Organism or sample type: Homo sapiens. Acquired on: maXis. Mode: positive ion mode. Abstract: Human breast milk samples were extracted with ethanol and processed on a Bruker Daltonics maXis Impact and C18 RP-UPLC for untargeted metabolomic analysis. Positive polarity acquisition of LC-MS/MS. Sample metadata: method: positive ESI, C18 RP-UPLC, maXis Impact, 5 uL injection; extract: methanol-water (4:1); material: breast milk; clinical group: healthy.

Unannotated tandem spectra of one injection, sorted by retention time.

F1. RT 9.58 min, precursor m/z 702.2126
184.072 : 37
223.063 : 31
225.045 : 12
281.053 : 14
285.010 : 25
299.062 : 56
300.062 : 9
301.061 : 11
341.023 : 10
355.069 : 100
356.072 : 22
357.070 : 12
359.025 : 27
360.028 : 15
371.099 : 13
372.104 : 10
429.090 : 20
445.121 : 9

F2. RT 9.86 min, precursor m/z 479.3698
102.088 : 42
108.098 : 50
137.096 : 35
140.070 : 33
147.111 : 34
155.021 : 34
183.999 : 32
225.044 : 38
256.262 : 100
257.263 : 33
257.282 : 36
266.996 : 32
284.295 : 33
383.006 : 35
397.090 : 43
476.446 : 41

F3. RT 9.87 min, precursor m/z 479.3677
109.101 : 24
121.102 : 34
135.967 : 27
169.010 : 25
226.044 : 25
228.229 : 35
229.175 : 31
231.092 : 25
251.055 : 45
252.052 : 45
253.048 : 24
256.035 : 26
256.261 : 44
257.275 : 28
284.292 : 49
327.115 : 25
350.242 : 30
479.374 : 100

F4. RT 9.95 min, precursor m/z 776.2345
223.063 : 22
281.054 : 12
285.009 : 24
299.061 : 48
300.066 : 12
301.060 : 13
303.024 : 11
341.021 : 12
355.070 : 100
356.071 : 31
357.072 : 17
359.028 : 35
360.034 : 11
371.102 : 30
372.104 : 12
373.083 : 13
429.090 : 34
430.088 : 15

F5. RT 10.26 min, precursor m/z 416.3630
107.061 : 4
123.082 : 7
124.088 : 3
135.079 : 4
137.059 : 6
149.093 : 4
150.068 : 33
151.076 : 100
152.082 : 24
159.115 : 3
163.077 : 5
163.117 : 4
164.081 : 4
177.093 : 6
191.107 : 37
192.114 : 6
205.125 : 6
416.364 : 17

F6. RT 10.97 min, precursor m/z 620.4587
123.994 : 6
203.024 : 7
204.971 : 8
331.958 : 7
349.967 : 6
351.954 : 8
371.965 : 6
373.970 : 6
393.977 : 13
413.979 : 12
415.972 : 18
455.985 : 17
457.997 : 12
475.991 : 28
477.987 : 27
540.007 : 100
541.013 : 11
558.017 : 17

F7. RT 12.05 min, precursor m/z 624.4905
393.971 : 3
413.974 : 2
475.992 : 3
477.989 : 4
540.006 : 12
558.017 : 3
622.029 : 100

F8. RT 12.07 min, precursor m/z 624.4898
455.988 : 2
475.992 : 3
477.990 : 5
540.005 : 14
558.016 : 4
622.029 : 100
